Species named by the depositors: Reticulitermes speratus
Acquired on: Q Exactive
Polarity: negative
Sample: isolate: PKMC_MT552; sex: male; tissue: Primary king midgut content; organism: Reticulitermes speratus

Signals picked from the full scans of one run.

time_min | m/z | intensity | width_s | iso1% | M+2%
54.19 | 441.929 | 3.4e4 | 12 | - | -
54.19 | 438.929 | 1.9e4 | 65 | - | -
54.19 | 484.834 | 1.7e4 | 61 | - | -
54.22 | 521.773 | 3.6e4 | 21 | - | -
54.22 | 340.854 | 2.9e4 | 52 | - | -
54.22 | 537.748 | 2.3e4 | 32 | - | -
54.22 | 611.718 | 2.2e4 | 50 | - | -
54.22 | 464.030 | 1.9e4 | 61 | - | -
54.22 | 304.869 | 1.5e4 | 64 | - | -
54.26 | 324.846 | 2.5e4 | 21 | - | -
54.30 | 610.266 | 1.7e4 | 25 | - | -
54.33 | 662.712 | 2.2e4 | 59 | - | -
54.33 | 343.045 | 1.9e4 | 46 | - | -
54.33 | 418.845 | 1.7e4 | 13 | - | -
54.33 | 380.958 | 1.5e4 | 56 | - | -
54.37 | 325.833 | 1.9e4 | 44 | - | -
54.37 | 388.875 | 1.8e4 | 69 | - | -
54.37 | 271.228 | 1.6e4 | 120 | - | -
54.37 | 307.006 | 1.6e4 | 55 | - | -
54.40 | 377.862 | 1.6e4 | 23 | - | -
54.40 | 588.854 | 1.6e4 | 75 | - | -
54.44 | 584.745 | 1.6e4 | 72 | - | -
54.47 | 261.851 | 1.5e4 | 61 | - | -
54.47 | 254.906 | 1.5e4 | 30 | - | -
54.55 | 387.114 | 1.6e4 | 21 | - | -
54.58 | 551.821 | 1.5e4 | 26 | - | -
54.62 | 500.176 | 3.6e4 | 29 | - | -
54.62 | 495.051 | 2.8e4 | 115 | - | -
54.62 | 339.916 | 2.7e4 | 271 | - | -
54.62 | 353.939 | 1.9e4 | 76 | - | -
54.62 | 391.984 | 1.7e4 | 79 | - | -
54.65 | 326.830 | 4.1e4 | 8 | - | -
54.65 | 355.101 | 3.3e4 | 104 | - | -
54.65 | 469.926 | 3.1e4 | 77 | - | -
54.65 | 488.808 | 2.1e4 | 12 | - | -
54.65 | 450.867 | 2.0e4 | 104 | - | -
54.65 | 248.922 | 1.8e4 | 54 | - | -
54.65 | 382.883 | 1.8e4 | 23 | - | -
54.69 | 399.854 | 1.6e4 | 26 | - | -
54.69 | 363.997 | 1.5e4 | 21 | - | -
54.72 | 625.820 | 1.7e4 | 17 | - | -
54.72 | 443.971 | 1.7e4 | 71 | - | -
54.72 | 340.203 | 1.5e4 | 74 | - | -
54.76 | 744.671 | 2.4e4 | 74 | - | -
54.79 | 379.877 | 1.4e4 | 64 | - | -
54.83 | 466.793 | 2.3e4 | 27 | - | -
54.83 | 459.804 | 2.2e4 | 21 | - | -
54.83 | 416.026 | 1.8e4 | 44 | - | -
54.83 | 391.817 | 1.7e4 | 15 | - | -
54.83 | 344.822 | 1.7e4 | 19 | - | -
54.83 | 460.036 | 1.6e4 | 44 | - | -
54.90 | 506.077 | 1.9e4 | 21 | - | -
54.90 | 525.843 | 1.9e4 | 45 | - | -
54.93 | 308.858 | 2.2e4 | 97 | - | -
54.93 | 424.929 | 2.0e4 | 23 | - | -
54.93 | 299.824 | 1.9e4 | 40 | - | -
54.93 | 380.957 | 1.8e4 | 49 | - | -
54.96 | 482.789 | 3.8e4 | 8 | 51 | -
54.96 | 334.864 | 3.4e4 | 8 | - | -
54.96 | 328.828 | 2.9e4 | 10 | - | -
54.96 | 404.846 | 2.4e4 | 36 | - | -
54.96 | 243.179 | 2.1e4 | 110 | - | -
54.96 | 537.748 | 1.9e4 | 36 | - | -
54.96 | 263.866 | 1.7e4 | 67 | - | -
55.00 | 290.854 | 2.3e4 | 112 | - | -
55.00 | 495.791 | 1.7e4 | 38 | - | -
55.04 | 533.774 | 1.5e4 | 23 | - | -
55.04 | 427.961 | 1.5e4 | 66 | - | -
55.08 | 479.742 | 2.0e4 | 55 | - | -
55.08 | 488.827 | 1.5e4 | 24 | - | -
55.11 | 488.755 | 2.3e4 | 79 | - | -
55.15 | 260.916 | 1.5e4 | 58 | - | -
55.18 | 662.712 | 2.3e4 | 24 | - | -
55.18 | 433.078 | 2.2e4 | 96 | - | -
55.18 | 507.797 | 2.1e4 | 91 | - | -
55.18 | 443.970 | 1.8e4 | 10 | - | -
55.21 | 427.879 | 2.5e4 | 107 | - | -
55.21 | 486.787 | 1.8e4 | 48 | - | -
55.21 | 460.036 | 1.6e4 | 17 | - | -
55.25 | 677.699 | 1.8e4 | 32 | - | -
55.25 | 646.714 | 1.5e4 | 13 | - | -
55.32 | 226.923 | 1.6e4 | 37 | - | -
55.36 | 551.746 | 1.9e4 | 39 | - | -
55.36 | 490.753 | 1.6e4 | 19 | - | -
55.40 | 553.888 | 2.1e4 | 41 | - | -
55.40 | 358.851 | 1.9e4 | 34 | - | -
55.40 | 350.946 | 1.6e4 | 192 | - | -
55.44 | 441.786 | 2.0e4 | 25 | - | -
55.44 | 356.877 | 1.7e4 | 147 | - | -
55.44 | 245.103 | 1.7e4 | 22 | - | -
55.44 | 368.023 | 1.6e4 | 13 | - | -
55.44 | 353.939 | 1.5e4 | 33 | - | -
55.47 | 455.862 | 1.8e4 | 41 | - | -
55.50 | 377.845 | 2.3e4 | 48 | - | -
55.50 | 262.859 | 1.7e4 | 35 | - | -
55.50 | 523.774 | 1.5e4 | 43 | - | -
55.50 | 275.880 | 1.5e4 | 33 | - | -
55.54 | 244.985 | 2.8e4 | 46 | - | -
55.54 | 459.803 | 1.9e4 | 8 | - | -
55.54 | 274.859 | 1.8e4 | 136 | - | -
55.54 | 409.995 | 1.7e4 | 53 | - | -
55.54 | 502.083 | 1.6e4 | 24 | - | -
55.54 | 289.973 | 1.4e4 | 72 | - | -
55.57 | 457.784 | 2.0e4 | 118 | - | -
55.57 | 278.987 | 1.6e4 | 39 | - | -
55.57 | 242.887 | 1.6e4 | 17 | - | -
55.61 | 483.795 | 1.5e4 | 24 | - | -
55.61 | 443.830 | 1.4e4 | 102 | - | -
55.64 | 517.774 | 1.6e4 | 30 | - | -
55.64 | 466.793 | 1.5e4 | 11 | - | -
55.68 | 387.114 | 1.5e4 | 26 | - | -
55.72 | 333.975 | 2.0e4 | 85 | - | -
55.72 | 470.934 | 1.7e4 | 18 | - | -
55.72 | 362.973 | 1.5e4 | 33 | - | -
55.76 | 307.006 | 1.8e4 | 59 | - | -
55.80 | 382.001 | 1.7e4 | 64 | - | -
55.83 | 321.908 | 2.9e4 | 33 | - | -
55.83 | 277.144 | 2.9e4 | 176 | - | -
55.83 | 452.790 | 2.4e4 | 101 | - | -
55.83 | 401.044 | 2.0e4 | 175 | - | -
55.83 | 533.774 | 1.9e4 | 18 | - | -
55.83 | 625.820 | 1.8e4 | 37 | - | -
55.83 | 340.882 | 1.7e4 | 27 | - | -
55.83 | 428.886 | 1.7e4 | 16 | - | -
55.83 | 431.996 | 1.6e4 | 39 | - | -
55.87 | 274.890 | 2.1e4 | 50 | - | -
55.87 | 464.028 | 2.0e4 | 42 | - | -
55.87 | 380.957 | 1.8e4 | 56 | - | -
55.87 | 476.083 | 1.8e4 | 22 | - | -
55.87 | 544.783 | 1.7e4 | 16 | - | -
55.87 | 263.866 | 1.7e4 | 70 | - | -
55.87 | 397.908 | 1.7e4 | 68 | - | -
55.87 | 351.867 | 1.4e4 | 52 | - | -
55.91 | 475.945 | 2.3e4 | 23 | - | -
55.91 | 497.884 | 2.2e4 | 44 | - | -
55.91 | 339.838 | 1.7e4 | 16 | - | -
55.95 | 353.939 | 2.0e4 | 53 | - | -
55.95 | 642.284 | 1.8e4 | 40 | - | -
55.98 | 268.007 | 4.2e4 | 58 | - | -
55.98 | 588.855 | 2.4e4 | 38 | - | -
55.98 | 278.987 | 2.3e4 | 33 | - | -
55.98 | 471.784 | 2.3e4 | 29 | - | -
55.98 | 482.838 | 2.1e4 | 96 | - | -
55.98 | 330.958 | 1.9e4 | 63 | - | -
55.98 | 349.903 | 1.9e4 | 24 | - | -
55.98 | 466.792 | 1.5e4 | 33 | - | -
56.02 | 326.187 | 2.3e4 | 85 | - | -
56.02 | 468.015 | 2.2e4 | 37 | - | -
56.06 | 325.993 | 2.2e4 | 50 | - | -
56.06 | 653.315 | 1.9e4 | 35 | - | -
56.06 | 506.077 | 1.7e4 | 26 | - | -
56.06 | 426.785 | 1.4e4 | 38 | - | -
56.09 | 520.215 | 4.3e4 | 70 | - | -
56.09 | 376.964 | 2.8e4 | 11 | - | -
56.09 | 646.714 | 2.1e4 | 46 | - | -
56.09 | 248.922 | 1.8e4 | 60 | - | -
56.09 | 316.909 | 1.7e4 | 197 | - | -
56.09 | 418.845 | 1.5e4 | 18 | - | -
56.09 | 410.812 | 1.5e4 | 63 | - | -
56.13 | 305.861 | 4.5e4 | 17 | - | -
56.13 | 482.789 | 3.3e4 | 40 | - | -
56.13 | 484.834 | 2.8e4 | 40 | - | -
56.13 | 377.861 | 2.4e4 | 24 | - | -
56.13 | 324.964 | 2.2e4 | 49 | - | -
56.13 | 320.864 | 2.0e4 | 13 | - | -
56.17 | 324.846 | 3.1e4 | 17 | - | -
56.17 | 438.928 | 2.6e4 | 99 | - | -
56.17 | 480.990 | 2.6e4 | 140 | - | -
56.17 | 539.787 | 2.1e4 | 46 | - | -
56.17 | 249.149 | 1.8e4 | 127 | - | -
56.17 | 434.818 | 1.5e4 | 26 | - | -
56.20 | 319.888 | 2.7e4 | 37 | - | -
56.20 | 610.266 | 1.8e4 | 24 | - | -
56.20 | 600.237 | 1.5e4 | 20 | - | -
56.24 | 340.859 | 2.7e4 | 11 | - | -
56.24 | 369.843 | 2.3e4 | 115 | - | -
56.24 | 580.822 | 2.0e4 | 18 | - | -
56.24 | 520.775 | 1.9e4 | 11 | - | -
56.24 | 318.966 | 1.5e4 | 35 | - | -
56.28 | 484.789 | 2.5e4 | 22 | - | -
56.28 | 547.804 | 2.2e4 | 39 | - | -
56.28 | 488.827 | 2.0e4 | 38 | - | -
56.28 | 239.129 | 1.9e4 | 125 | - | -
56.28 | 230.986 | 1.7e4 | 28 | - | -
56.28 | 243.953 | 1.6e4 | 70 | - | -
56.31 | 357.879 | 1.7e4 | 24 | - | -
56.31 | 683.698 | 1.6e4 | 24 | - | -
56.34 | 522.259 | 2.3e4 | 29 | - | -
56.38 | 391.984 | 2.1e4 | 82 | - | -
56.38 | 332.883 | 1.5e4 | 20 | - | -
56.38 | 404.921 | 1.5e4 | 20 | - | -
56.42 | 282.951 | 3.0e4 | 27 | - | -
56.42 | 596.107 | 1.8e4 | 13 | - | -
56.42 | 395.942 | 1.7e4 | 134 | - | -
56.42 | 260.916 | 1.5e4 | 88 | - | -
56.46 | 430.895 | 2.7e4 | 118 | - | -
56.46 | 659.715 | 1.7e4 | 13 | - | -
56.46 | 274.859 | 1.7e4 | 56 | - | -
56.46 | 523.774 | 1.6e4 | 33 | - | -
56.46 | 307.006 | 1.5e4 | 20 | - | -
56.49 | 614.715 | 2.3e4 | 14 | - | -
56.49 | 517.774 | 2.1e4 | 42 | - | -
56.49 | 452.789 | 1.9e4 | 31 | - | -
56.49 | 498.031 | 1.7e4 | 42 | - | -
56.49 | 409.994 | 1.5e4 | 14 | - | -
56.53 | 334.956 | 2.0e4 | 84 | - | -
56.53 | 481.837 | 2.0e4 | 80 | - | -
56.53 | 274.890 | 1.7e4 | 20 | - | -
56.53 | 484.980 | 1.4e4 | 26 | - | -
56.57 | 510.186 | 2.1e4 | 38 | - | -
56.57 | 385.879 | 1.6e4 | 26 | - | -
56.61 | 496.047 | 3.8e4 | 91 | - | -
56.61 | 314.970 | 2.6e4 | 54 | - | -
56.61 | 427.879 | 2.3e4 | 57 | - | -
56.61 | 377.844 | 2.0e4 | 35 | - | -
56.61 | 545.992 | 1.7e4 | 32 | - | -
56.61 | 433.898 | 1.5e4 | 16 | - | -
56.64 | 403.848 | 2.9e4 | 49 | - | -
56.64 | 486.771 | 2.3e4 | 109 | - | -
56.64 | 646.713 | 2.1e4 | 18 | - | -
56.64 | 375.028 | 1.8e4 | 18 | - | -
56.64 | 330.958 | 1.7e4 | 18 | - | -
56.64 | 506.078 | 1.6e4 | 26 | - | -
56.68 | 533.773 | 2.7e4 | 36 | - | -
56.68 | 391.871 | 2.1e4 | 42 | - | -
56.68 | 372.008 | 2.0e4 | 18 | - | -
56.68 | 350.947 | 1.9e4 | 54 | - | -
56.68 | 349.903 | 1.7e4 | 23 | - | -
56.68 | 333.975 | 1.6e4 | 19 | - | -
56.72 | 476.084 | 1.7e4 | 37 | - | -
56.72 | 243.160 | 1.5e4 | 54 | - | -
56.76 | 290.854 | 2.7e4 | 45 | - | -
56.76 | 482.789 | 2.1e4 | 44 | - | -
56.76 | 488.807 | 1.7e4 | 30 | - | -
56.76 | 391.031 | 1.7e4 | 21 | - | -
56.88 | 341.913 | 3.3e4 | 159 | - | -
56.88 | 569.706 | 2.1e4 | 17 | - | -
56.88 | 544.783 | 1.9e4 | 38 | - | -
56.92 | 652.313 | 4.4e4 | 123 | - | -
56.92 | 297.869 | 3.9e4 | 67 | - | -
56.92 | 441.974 | 3.4e4 | 102 | - | -
56.92 | 543.799 | 2.2e4 | 127 | - | -
56.92 | 433.078 | 1.8e4 | 29 | - | -
56.92 | 554.743 | 1.8e4 | 38 | - | -
56.92 | 473.950 | 1.5e4 | 57 | - | -
56.96 | 567.891 | 2.2e4 | 31 | - | -
56.96 | 488.827 | 2.1e4 | 28 | - | -
56.96 | 443.971 | 2.0e4 | 75 | - | -
56.96 | 450.963 | 2.0e4 | 28 | - | -
56.96 | 452.789 | 1.9e4 | 47 | - | -
56.96 | 391.817 | 1.9e4 | 35 | - | -
56.96 | 523.774 | 1.7e4 | 19 | - | -
56.96 | 226.923 | 1.5e4 | 38 | - | -
56.96 | 357.880 | 1.4e4 | 24 | - | -
57.00 | 455.862 | 1.9e4 | 37 | - | -
57.04 | 429.031 | 3.8e4 | 31 | - | -
57.04 | 511.840 | 2.5e4 | 64 | - | -
57.04 | 475.946 | 1.9e4 | 17 | - | -
57.04 | 262.858 | 1.7e4 | 69 | - | -
57.04 | 348.895 | 1.5e4 | 56 | - | -
57.08 | 326.830 | 2.8e4 | 9 | - | -
57.08 | 382.059 | 2.5e4 | 187 | - | -
57.08 | 296.998 | 2.2e4 | 24 | - | -
57.08 | 325.960 | 1.9e4 | 103 | - | -
57.08 | 380.957 | 1.9e4 | 21 | - | -
57.08 | 233.946 | 1.8e4 | 101 | - | -
57.12 | 311.852 | 4.2e4 | 21 | - | -
57.12 | 342.854 | 3.1e4 | 63 | - | -
57.12 | 520.776 | 2.0e4 | 17 | - | -
57.12 | 650.680 | 1.7e4 | 29 | - | -
57.12 | 362.972 | 1.7e4 | 51 | - | -
57.16 | 373.979 | 3.0e4 | 111 | - | -
57.16 | 410.865 | 1.9e4 | 23 | - | -
57.16 | 324.964 | 1.8e4 | 26 | - | -
57.16 | 391.871 | 1.7e4 | 23 | - | -
57.20 | 438.929 | 3.4e4 | 10 | - | -
57.20 | 484.834 | 2.6e4 | 168 | - | -
57.24 | 282.951 | 2.6e4 | 135 | - | -
57.24 | 237.930 | 2.1e4 | 107 | - | -
57.24 | 551.821 | 2.0e4 | 42 | - | -
57.24 | 289.973 | 2.0e4 | 44 | - | -
57.24 | 513.792 | 2.0e4 | 24 | - | -
57.24 | 263.866 | 1.9e4 | 44 | - | -
57.24 | 229.874 | 1.6e4 | 16 | - | -
57.28 | 452.041 | 4.5e4 | 150 | - | -
57.28 | 683.699 | 1.7e4 | 28 | - | -
57.32 | 584.745 | 4.1e4 | 56 | - | -
57.32 | 566.771 | 3.9e4 | 80 | - | -
57.32 | 507.797 | 2.8e4 | 68 | - | -
57.32 | 328.957 | 2.0e4 | 56 | - | -
57.35 | 362.911 | 4.2e4 | 91 | - | -
57.35 | 375.843 | 3.9e4 | 32 | - | -
57.35 | 482.789 | 2.9e4 | 25 | - | -
57.35 | 351.867 | 1.7e4 | 73 | - | -
57.39 | 362.875 | 4.3e4 | 77 | - | -
57.39 | 350.911 | 3.3e4 | 53 | - | -
57.39 | 326.830 | 3.1e4 | 44 | - | -
57.39 | 340.855 | 3.0e4 | 20 | - | -
57.39 | 484.789 | 2.9e4 | 99 | - | -
57.39 | 230.986 | 1.7e4 | 65 | - | -
57.42 | 323.900 | 2.4e4 | 127 | - | -
57.42 | 637.704 | 2.1e4 | 33 | - | -
57.46 | 433.078 | 1.9e4 | 28 | - | -
57.46 | 295.043 | 1.7e4 | 28 | - | -
57.46 | 307.006 | 1.7e4 | 25 | - | -
57.49 | 554.743 | 2.3e4 | 16 | - | -
57.49 | 535.226 | 2.2e4 | 44 | - | -
57.49 | 506.080 | 1.8e4 | 26 | - | -
57.49 | 399.854 | 1.6e4 | 63 | - | -
57.54 | 353.856 | 4.1e4 | 169 | - | -
57.54 | 525.843 | 2.5e4 | 96 | - | -
57.54 | 229.937 | 2.5e4 | 32 | - | -
57.58 | 369.843 | 4.0e4 | 82 | - | -
57.58 | 391.984 | 1.8e4 | 26 | - | -
57.58 | 233.946 | 1.5e4 | 66 | - | -
57.62 | 342.824 | 3.9e4 | 105 | - | -
57.62 | 311.852 | 2.1e4 | 17 | - | -
57.62 | 537.748 | 2.1e4 | 19 | - | -
57.62 | 278.987 | 1.9e4 | 31 | - | -
57.62 | 318.966 | 1.4e4 | 40 | - | -
57.66 | 613.717 | 3.8e4 | 47 | - | -
57.66 | 504.802 | 3.4e4 | 12 | - | -
57.66 | 513.792 | 2.2e4 | 17 | - | -
57.66 | 320.864 | 2.0e4 | 31 | - | -
57.66 | 344.945 | 1.8e4 | 23 | - | -
57.66 | 488.827 | 1.6e4 | 14 | - | -
57.70 | 432.820 | 4.4e4 | 122 | - | -
57.70 | 232.931 | 4.1e4 | 56 | - | -
57.70 | 246.864 | 1.9e4 | 24 | - | -
57.70 | 475.946 | 1.9e4 | 45 | - | -
57.70 | 410.812 | 1.8e4 | 57 | - | -
57.70 | 365.993 | 1.4e4 | 24 | - | -
57.74 | 330.958 | 1.9e4 | 17 | - | -
57.74 | 328.020 | 1.8e4 | 66 | - | -
57.74 | 466.793 | 1.6e4 | 49 | - | -
57.78 | 567.794 | 2.7e4 | 51 | - | -
57.78 | 498.883 | 1.7e4 | 26 | - | -
57.82 | 420.986 | 2.3e4 | 147 | - | -
57.82 | 433.899 | 2.3e4 | 84 | - | -
57.82 | 468.015 | 1.9e4 | 19 | - | -
57.82 | 380.957 | 1.8e4 | 34 | - | -
57.82 | 296.998 | 1.6e4 | 28 | - | -
57.85 | 554.742 | 2.4e4 | 66 | - | -
57.85 | 346.863 | 1.8e4 | 24 | - | -
57.85 | 451.791 | 1.7e4 | 14 | - | -
57.85 | 358.851 | 1.6e4 | 21 | - | -
57.89 | 466.864 | 2.7e4 | 78 | - | -
57.89 | 453.004 | 2.6e4 | 160 | - | -
57.89 | 452.789 | 2.0e4 | 17 | - | -
57.89 | 333.976 | 2.0e4 | 62 | - | -
57.94 | 544.806 | 3.5e4 | 130 | - | -
57.94 | 434.892 | 3.2e4 | 169 | - | -
57.94 | 625.820 | 2.9e4 | 177 | - | -
57.94 | 546.807 | 2.5e4 | 92 | - | -
57.94 | 446.988 | 2.5e4 | 28 | - | -
57.94 | 243.160 | 1.9e4 | 26 | - | -
57.94 | 364.956 | 1.8e4 | 33 | - | -
57.94 | 333.939 | 1.6e4 | 24 | - | -
57.94 | 328.829 | 1.5e4 | 26 | - | -
57.98 | 453.999 | 4.5e4 | 50 | - | -
57.98 | 427.880 | 3.4e4 | 60 | - | -
58.01 | 641.794 | 3.9e4 | 71 | - | -
58.01 | 544.783 | 3.0e4 | 122 | - | -
58.01 | 533.773 | 2.7e4 | 156 | - | -
58.01 | 654.720 | 2.1e4 | 40 | - | -
58.01 | 488.827 | 1.8e4 | 24 | - | -
58.06 | 453.964 | 3.3e4 | 109 | - | -
58.06 | 567.891 | 2.3e4 | 42 | - | -
58.06 | 473.951 | 2.0e4 | 14 | - | -
58.09 | 683.699 | 1.6e4 | 24 | - | -
58.13 | 379.935 | 1.8e4 | 52 | - | -
58.13 | 375.028 | 1.6e4 | 60 | - | -
58.17 | 298.940 | 3.0e4 | 151 | - | -
58.17 | 488.755 | 2.6e4 | 174 | - | -
58.17 | 576.826 | 1.9e4 | 21 | - | -
58.21 | 371.998 | 3.3e4 | 33 | - | -
58.21 | 471.784 | 3.3e4 | 60 | - | -
58.21 | 311.852 | 3.1e4 | 81 | - | -
58.21 | 441.974 | 2.6e4 | 12 | - | -
58.21 | 464.029 | 1.9e4 | 21 | - | -
58.21 | 391.031 | 1.9e4 | 38 | - | -
58.25 | 296.002 | 3.6e4 | 41 | - | -
58.25 | 495.791 | 3.5e4 | 100 | - | -
58.25 | 642.284 | 3.5e4 | 19 | - | -
58.25 | 457.785 | 3.1e4 | 64 | - | -
58.25 | 438.928 | 2.6e4 | 100 | - | -
58.25 | 376.963 | 2.2e4 | 50 | - | -
58.25 | 521.218 | 1.9e4 | 19 | - | -
58.25 | 263.866 | 1.7e4 | 33 | - | -
58.25 | 275.880 | 1.7e4 | 21 | - | -
58.25 | 410.864 | 1.5e4 | 33 | - | -
58.25 | 235.917 | 1.5e4 | 113 | - | -
58.25 | 364.957 | 1.5e4 | 24 | - | -
58.29 | 572.887 | 4.4e4 | 124 | - | -
58.29 | 637.704 | 3.5e4 | 38 | - | -
58.29 | 646.714 | 3.1e4 | 154 | - | -
58.29 | 337.862 | 2.8e4 | 22 | - | -
58.29 | 243.953 | 2.2e4 | 127 | - | -
58.29 | 471.836 | 2.0e4 | 86 | - | -
58.29 | 480.990 | 1.9e4 | 34 | - | -
